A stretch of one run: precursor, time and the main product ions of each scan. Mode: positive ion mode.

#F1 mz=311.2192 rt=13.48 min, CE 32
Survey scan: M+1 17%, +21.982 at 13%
80.948=1 84.959=2 161.133=3 197.027=1 218.869=1 221.064=3 225.045=1 251.103=1 263.039=2 265.055=3 281.046=1 283.114=1 296.915=1 311.220=100

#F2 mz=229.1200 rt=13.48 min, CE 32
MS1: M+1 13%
154.013=4 182.941=7 196.957=8 229.119=100

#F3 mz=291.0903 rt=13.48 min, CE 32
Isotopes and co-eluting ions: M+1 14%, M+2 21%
56.965=40 71.952=7 72.960=22 84.960=16 115.007=8 177.023=3 179.001=3 191.037=3 204.010=3 213.057=3 215.074=5 217.053=3 218.868=3 229.054=3 231.071=4 233.085=18 245.087=4 247.065=3 251.096=4 263.096=12 281.106=87 291.090=100

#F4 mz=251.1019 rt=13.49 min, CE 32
95.085=3 98.985=7 116.984=6 131.000=4 140.984=3 161.012=4 167.085=3 173.011=5 182.995=9 193.016=12 194.995=5 195.032=14 214.985=2 215.036=8 217.053=12 219.068=41 223.076=3 225.976=3 233.047=3 243.045=7 245.059=4 251.102=100

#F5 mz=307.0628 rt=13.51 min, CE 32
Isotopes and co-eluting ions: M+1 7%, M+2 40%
73.065=5 105.071=3 119.086=5 161.133=100 162.136=4 215.053=3 247.121=5 261.059=3 263.073=6 275.110=4 279.070=2 289.052=3 293.124=3 307.062=14

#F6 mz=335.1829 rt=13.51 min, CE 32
161.133=51 173.012=16 193.083=20 220.107=24 303.139=27 317.169=100 321.058=33

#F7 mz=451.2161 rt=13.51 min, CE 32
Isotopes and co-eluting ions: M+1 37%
50.961=11 56.965=23 80.948=16 263.101=12 281.107=30 299.118=18 451.211=100

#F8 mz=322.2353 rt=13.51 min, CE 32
55.935=6 56.965=5 72.937=9 72.960=5 80.948=6 84.938=5 84.960=4 90.948=4 190.874=9 208.884=26 218.868=12 220.882=6 276.104=7 281.108=16 290.209=92 290.928=7 291.090=41 294.111=5 299.118=7 308.933=18 309.101=10 322.237=100

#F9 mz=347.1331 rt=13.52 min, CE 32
80.947=34 120.965=51 161.132=51 178.964=27 233.066=65 271.117=51 273.106=35 289.126=100 291.114=32 315.148=29 333.116=61

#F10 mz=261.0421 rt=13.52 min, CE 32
84.960=28 115.006=18 133.017=27 135.014=100 153.024=57 160.064=17 168.924=18 169.926=18 185.928=19 186.930=24 201.044=44 213.962=21 214.961=32 215.037=17 215.097=27 231.034=27 233.108=55 245.012=26 246.951=18 247.051=42 247.125=17 261.040=31

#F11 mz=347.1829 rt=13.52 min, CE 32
80.947=56 120.966=90 145.018=44 161.132=54 233.068=100 251.082=45 259.084=50 273.109=54 289.129=81 315.144=57 333.119=66

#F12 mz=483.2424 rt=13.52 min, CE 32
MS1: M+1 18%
409.911=53 451.216=100 458.101=71

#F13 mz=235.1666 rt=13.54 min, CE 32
57.070=8 72.938=5 84.960=12 95.085=6 106.964=6 109.101=6 119.086=6 121.102=10 133.102=6 140.895=7 140.986=5 145.016=5 158.906=5 163.029=7 179.107=11 189.045=11 206.926=9 207.054=11 217.157=6 217.199=6 233.082=10 235.168=100

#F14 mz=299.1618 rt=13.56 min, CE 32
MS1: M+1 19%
299.162=100 299.321=1

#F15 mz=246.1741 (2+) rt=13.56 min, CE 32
56.965=36 83.085=12 93.070=19 95.086=20 107.085=35 109.102=13 121.102=19 135.117=83 153.127=12 157.054=100 175.064=100 183.912=95 185.931=11 199.943=33 201.923=13 213.959=36 217.954=42 219.027=11 231.970=20 257.142=44 265.152=20 283.159=19

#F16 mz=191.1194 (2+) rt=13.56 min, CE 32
69.070=3 83.086=10 93.069=3 107.086=10 109.100=2 119.086=4 121.101=19 127.956=3 135.117=100 145.966=2 149.132=9

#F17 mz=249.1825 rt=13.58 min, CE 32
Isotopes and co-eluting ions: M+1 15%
249.125=5 249.183=100

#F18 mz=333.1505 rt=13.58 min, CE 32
80.947=22 84.959=25 98.985=29 119.085=100 135.118=46 202.872=25 218.869=77 220.884=25 270.276=22 271.886=18 283.114=23 301.127=84 315.193=20 319.135=63

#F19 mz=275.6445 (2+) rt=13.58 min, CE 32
84.960=24 104.107=24 112.991=12 120.519=15 129.525=27 148.533=68 157.538=52 184.074=33 211.100=10 220.881=9 229.111=18 229.620=24 238.625=11 240.100=27 247.122=79 257.633=14 265.132=15 266.640=40 267.142=17 275.645=100 293.179=14 311.187=15

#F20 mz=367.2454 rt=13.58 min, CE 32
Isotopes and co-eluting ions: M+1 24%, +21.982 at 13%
80.947=2 148.848=2 159.117=1 227.800=1 335.221=2 349.290=2 367.243=100

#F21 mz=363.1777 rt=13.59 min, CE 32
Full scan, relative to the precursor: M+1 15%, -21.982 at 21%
204.888=5 222.903=5 303.156=8 331.152=11 363.172=100

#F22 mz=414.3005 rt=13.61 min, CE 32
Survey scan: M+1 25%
76.039=17 81.070=7 95.086=6 107.086=8 109.101=7 119.086=5 121.101=7 133.102=7 135.117=10 147.117=9 149.133=8 158.081=9 159.116=6 161.133=8 175.149=5 201.164=8 211.148=7 215.181=13 229.151=6 321.258=22 339.268=31 414.297=100

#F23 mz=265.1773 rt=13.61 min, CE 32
84.960=12 95.087=7 96.938=8 109.103=6 146.976=23 172.973=7 202.987=19 208.883=11 209.120=10 220.947=14 220.997=34 224.875=9 227.953=19 232.933=10 232.993=12 233.148=7 236.958=17 237.909=13 250.902=9 251.008=15 265.175=100

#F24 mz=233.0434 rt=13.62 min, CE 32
56.965=5 84.960=17 99.080=9 100.991=9 102.970=2 115.007=2 127.007=4 145.017=2 155.038=27 156.991=3 171.005=4 173.049=75 175.001=4 183.034=6 187.001=6 189.017=8 191.059=14 201.045=100 205.010=13 219.028=23 219.060=7

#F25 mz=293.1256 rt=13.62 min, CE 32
202.874=58 220.883=100 229.074=94 248.900=77

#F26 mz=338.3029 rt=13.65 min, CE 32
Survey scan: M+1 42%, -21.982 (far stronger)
79.961=4 202.873=12 203.873=6 204.883=4 218.869=8 219.870=12 220.880=10 221.883=10 247.073=3 304.941=7 309.974=7 310.936=8 322.952=11 328.944=4 338.307=100

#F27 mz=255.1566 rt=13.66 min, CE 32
80.948=8 84.960=100 139.074=13 146.979=8 164.989=24 166.946=7 168.925=8 183.000=9 186.936=7 190.968=10 195.001=22 196.920=9 196.957=18 203.938=8 208.979=37 213.010=49 222.994=55 226.986=28 231.023=10 240.940=15 241.006=40 255.158=27

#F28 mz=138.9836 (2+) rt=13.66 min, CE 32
96.681=85 115.295=100

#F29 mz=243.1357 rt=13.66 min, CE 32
84.959=9 95.085=9 99.081=14 105.034=6 166.947=10 180.961=7 182.941=11 183.943=8 184.913=12 196.919=12 196.962=15 198.932=5 202.873=9 210.935=7 210.978=10 211.063=11 214.976=6 220.884=20 228.914=5 228.993=5 229.075=36 243.135=100

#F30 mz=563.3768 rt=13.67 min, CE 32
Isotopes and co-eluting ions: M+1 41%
80.948=3 113.967=3 563.379=100

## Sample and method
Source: Homo sapiens
Mass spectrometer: Thermo Q Exactive HF-X Orbitrap
Run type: standard
Material: NIST SRM 1950 blood plasma
Sample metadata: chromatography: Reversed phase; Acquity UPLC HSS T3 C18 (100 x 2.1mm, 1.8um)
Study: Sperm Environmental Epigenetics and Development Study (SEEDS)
